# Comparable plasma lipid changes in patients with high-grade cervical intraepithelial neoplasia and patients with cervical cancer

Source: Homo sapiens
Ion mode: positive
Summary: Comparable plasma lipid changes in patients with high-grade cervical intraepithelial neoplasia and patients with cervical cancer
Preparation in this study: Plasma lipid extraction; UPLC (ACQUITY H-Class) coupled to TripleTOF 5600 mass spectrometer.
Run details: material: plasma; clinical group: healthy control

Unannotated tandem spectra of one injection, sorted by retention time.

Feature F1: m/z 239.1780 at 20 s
89.059 39
89.063 61
133.088 100
163.072 39
169.104 39
177.116 39
180.980 39
195.121 39
197.092 39
197.108 39
209.973 20
211.139 20
220.844 20
220.888 20
222.123 20
239.181 80

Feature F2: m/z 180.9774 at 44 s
98.975 28
122.066 6
122.975 6
139.998 22
140.001 22
140.005 19
140.010 13
180.976 100

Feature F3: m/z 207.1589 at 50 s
73.066 11
89.058 11
89.066 11
133.084 11
146.917 28
151.025 17
151.092 22
207.158 100

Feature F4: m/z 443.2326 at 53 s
59.068 2
426.308 5
443.229 100
443.235 65

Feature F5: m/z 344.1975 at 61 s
59.062 32
286.144 24
327.006 14
327.065 14
327.073 32
327.080 21
327.195 32
327.203 39
344.202 100

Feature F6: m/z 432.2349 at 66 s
119.084 29
415.202 100
415.207 81
415.216 67
415.222 52
415.256 19
432.229 48
432.235 76

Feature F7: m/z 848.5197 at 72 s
742.735 10
786.769 10
804.760 10
817.411 4
817.520 4
818.203 4
818.348 4
818.728 4
819.246 4
826.375 4
826.813 4
827.955 4
830.050 4
830.983 4
831.488 4
848.519 86
848.527 100

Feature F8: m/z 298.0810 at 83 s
135.116 39
248.246 80
256.956 61
256.967 61
256.972 61
266.249 80
266.259 80
282.048 100
298.080 61
298.085 61

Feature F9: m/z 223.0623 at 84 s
149.016 16
149.026 10
177.072 10
191.000 10
207.030 100
207.035 90
207.039 47
223.062 90

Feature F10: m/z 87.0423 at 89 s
59.049 12
59.054 37
59.059 24
59.063 12
69.028 12
69.080 12
87.045 100

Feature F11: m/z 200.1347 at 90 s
98.968 17
98.974 78
139.996 28
140.001 100
140.005 39
158.991 28
158.998 33
159.018 11
159.030 45
159.034 33

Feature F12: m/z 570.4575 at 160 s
496.323 16
553.411 16
553.434 16
570.451 100
570.465 99

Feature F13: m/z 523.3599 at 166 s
184.072 18
184.079 18
523.358 100

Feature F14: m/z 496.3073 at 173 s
104.109 38
184.072 100
478.328 80
494.802 32

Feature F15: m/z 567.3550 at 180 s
104.116 5
133.079 5
508.300 10
550.348 10
567.349 100
567.359 90

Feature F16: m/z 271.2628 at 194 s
55.054 4
59.067 4
159.146 8
173.137 4
193.151 4
229.151 8
271.259 100

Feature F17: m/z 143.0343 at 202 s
59.065 33
82.997 67
84.078 51
84.083 100
101.105 51
101.109 84
101.947 33
143.035 51

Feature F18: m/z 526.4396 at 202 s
88.112 3
199.124 6
327.201 6
509.393 9
509.402 15
509.409 12
526.434 63
526.444 100

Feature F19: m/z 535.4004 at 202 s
519.127 10
526.885 26
526.894 26
535.396 100
535.403 74

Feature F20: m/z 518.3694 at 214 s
159.059 28
159.064 55
159.069 28
381.301 28
441.300 17
441.315 33
441.324 22
460.367 11
501.325 17
501.350 28
518.364 100
518.370 100
518.377 61

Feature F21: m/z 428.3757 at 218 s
59.062 4
59.066 4
88.111 8
300.260 4
302.160 4
326.874 4
345.186 4
346.850 4
428.379 100

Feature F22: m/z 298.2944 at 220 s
157.129 39
248.241 39
248.252 61
256.960 100
256.969 61
261.967 20
264.249 20
266.247 61
266.258 80
266.263 61
282.048 39

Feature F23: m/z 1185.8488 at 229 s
161.107 5
1123.791 10
1163.197 5
1164.127 5
1164.238 5
1167.924 5
1182.100 5
1183.976 5
1185.834 71
1185.853 100
1185.863 69

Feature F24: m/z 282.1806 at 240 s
67.068 20
125.093 39
137.134 39
181.024 39
247.236 61
247.245 61
265.241 20
265.250 80
282.179 100

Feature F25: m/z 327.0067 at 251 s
98.982 9
98.988 9
174.987 20
174.995 20
174.999 11
250.993 24
250.997 26
251.002 24
327.006 100
327.011 82

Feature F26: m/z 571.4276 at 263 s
527.225 7
562.895 7
562.908 14
562.915 14
563.401 7
569.653 7
571.421 69
571.434 100

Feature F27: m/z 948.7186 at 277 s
133.084 3
948.715 100
948.723 93
948.732 89

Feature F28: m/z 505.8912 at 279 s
89.056 4
497.369 30
497.379 17
497.385 26
505.891 100

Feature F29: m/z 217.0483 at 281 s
98.971 20
98.978 27
111.114 27
157.025 13
158.004 20
158.009 100
175.981 20
217.047 40

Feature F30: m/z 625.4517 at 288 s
59.062 4
431.387 13
432.376 13
432.385 26
432.391 17
432.403 13
608.410 8
608.420 17
625.458 100

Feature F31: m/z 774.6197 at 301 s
386.367 5
712.880 5
713.061 5
713.612 5
714.315 5
716.476 5
774.614 100
774.622 94

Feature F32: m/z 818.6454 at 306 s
89.065 4
135.093 4
696.793 4
708.417 4
774.854 9
818.636 100
818.648 97

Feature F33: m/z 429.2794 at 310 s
59.063 24
341.020 37
429.277 100

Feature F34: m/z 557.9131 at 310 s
513.880 9
549.401 13
549.411 23
557.905 49
557.915 100

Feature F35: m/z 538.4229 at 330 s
281.052 23
283.045 23
505.094 15
521.131 15
521.138 31
538.425 100

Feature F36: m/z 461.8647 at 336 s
341.017 11
429.078 18
429.084 35
429.089 29
445.120 100
445.126 88
461.866 41

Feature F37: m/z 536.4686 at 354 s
281.045 51
281.050 100
503.099 100
503.108 84
503.114 67
519.130 84
519.140 100
519.336 34
520.122 34
536.469 84

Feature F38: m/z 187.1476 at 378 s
55.055 12
88.020 38
104.990 24
145.095 50
145.099 74
170.094 12
187.148 100
187.152 50

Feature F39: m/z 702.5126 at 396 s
168.841 4
702.507 100

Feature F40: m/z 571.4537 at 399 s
59.062 8
562.915 16
571.449 100
571.459 50

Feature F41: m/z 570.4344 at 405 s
166.128 5
177.117 5
482.956 10
570.433 55
570.439 100

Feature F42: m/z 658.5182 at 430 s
133.088 5
497.373 38
497.379 38
497.386 55
497.395 22
497.408 22
641.471 17
658.509 100
658.520 94
658.527 94

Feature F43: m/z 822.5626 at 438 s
242.032 4
477.287 4
718.016 4
725.573 4
734.966 4
737.327 4
738.214 4
738.655 4
739.174 4
742.558 4
751.211 4
760.277 4
805.509 9
822.553 100
822.561 74
822.569 74

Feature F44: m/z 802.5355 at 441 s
500.983 3
722.558 6
802.525 100
802.533 81
802.541 72

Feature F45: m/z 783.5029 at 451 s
698.516 10
723.565 10
783.499 100
783.514 90

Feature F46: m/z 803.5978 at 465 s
184.068 9
744.439 9
803.591 93
803.603 100

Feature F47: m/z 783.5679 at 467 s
184.066 11
184.078 6
783.566 100

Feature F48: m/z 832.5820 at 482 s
755.552 4
832.577 96
832.585 100

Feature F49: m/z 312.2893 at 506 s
197.151 3
203.176 3
225.188 3
245.225 7
263.231 5
263.235 7
263.240 10
295.252 7
295.256 5
295.266 10
312.286 63
312.291 100

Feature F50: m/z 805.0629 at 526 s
771.535 100
771.578 100

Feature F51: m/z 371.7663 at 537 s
73.046 5
105.118 5
275.277 5
321.319 5
330.178 5
341.662 5
355.116 11
371.761 67
371.767 100

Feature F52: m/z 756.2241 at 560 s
184.076 100
732.543 100
754.533 100

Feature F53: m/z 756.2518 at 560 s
164.867 32
184.074 100
754.223 65

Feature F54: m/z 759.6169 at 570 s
184.074 100

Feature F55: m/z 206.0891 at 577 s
83.052 5
102.924 5
146.912 15
146.917 15
149.021 50
149.028 20
150.025 100
150.028 70

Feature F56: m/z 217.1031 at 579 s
98.977 11
111.117 11
111.126 11
158.002 11
158.011 59
158.032 11
175.984 11
217.104 100

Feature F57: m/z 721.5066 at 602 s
59.061 2
590.608 5
692.558 2
721.503 100
721.514 76

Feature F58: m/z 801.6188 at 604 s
743.567 29
743.582 18
743.590 18
801.616 100
801.628 66

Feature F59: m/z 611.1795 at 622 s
67.019 5
221.088 10
356.062 10
360.934 5
426.052 5
611.181 90
611.188 100

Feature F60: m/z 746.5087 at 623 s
746.488 71
746.495 56
746.503 52
746.511 68
746.526 73
746.534 47
746.546 57
746.553 52
746.561 65
746.573 52
746.584 74
746.592 100
746.607 42
746.615 24
746.631 12
746.692 3
746.866 6

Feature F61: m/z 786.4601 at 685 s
184.072 100

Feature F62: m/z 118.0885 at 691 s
58.063 14
58.069 14
72.082 14
76.080 14
86.096 36
86.099 29
86.104 22
101.122 22
118.086 100
118.091 50

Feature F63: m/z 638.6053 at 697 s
59.062 5
638.599 84
638.606 100

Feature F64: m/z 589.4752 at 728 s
59.063 14
483.906 4
485.343 4
488.932 4
504.986 4
506.222 4
507.150 4
527.897 4
529.138 4
529.307 4
589.472 100
589.482 54

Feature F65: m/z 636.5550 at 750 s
337.262 7
337.278 9
339.281 9
339.289 13
601.505 17
601.515 20
601.526 22
619.515 11
619.536 9
636.552 100
636.560 84

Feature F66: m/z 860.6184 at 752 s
802.628 12
860.615 92
860.628 100

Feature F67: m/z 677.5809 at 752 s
59.061 9
59.066 14
359.233 5
581.377 5
589.904 5
589.945 5
615.943 5
616.143 5
617.322 5
624.945 5
633.807 5
633.935 5
677.581 100

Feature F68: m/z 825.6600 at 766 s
766.045 5
766.519 5
785.620 10
785.632 15
825.660 100

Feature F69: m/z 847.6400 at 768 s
788.621 13
789.573 18
789.585 40
789.593 41
789.601 76
789.613 85
789.629 98
789.637 45
789.649 31
847.634 72
847.646 100

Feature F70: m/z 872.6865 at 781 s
814.597 37
814.617 37
814.626 44
814.638 82
814.682 29
872.674 79
872.686 98
872.699 100

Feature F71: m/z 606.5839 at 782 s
300.255 22
300.267 22
346.303 11
346.329 17
347.334 33
347.342 17
571.533 28
571.547 39
571.553 45
589.531 11
606.579 83
606.586 100

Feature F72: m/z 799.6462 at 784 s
788.602 39
788.610 26
788.617 26
788.629 33
799.634 100
799.646 87

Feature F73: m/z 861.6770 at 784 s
788.606 29
861.674 100

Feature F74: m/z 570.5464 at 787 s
225.216 6
553.411 6
570.549 100
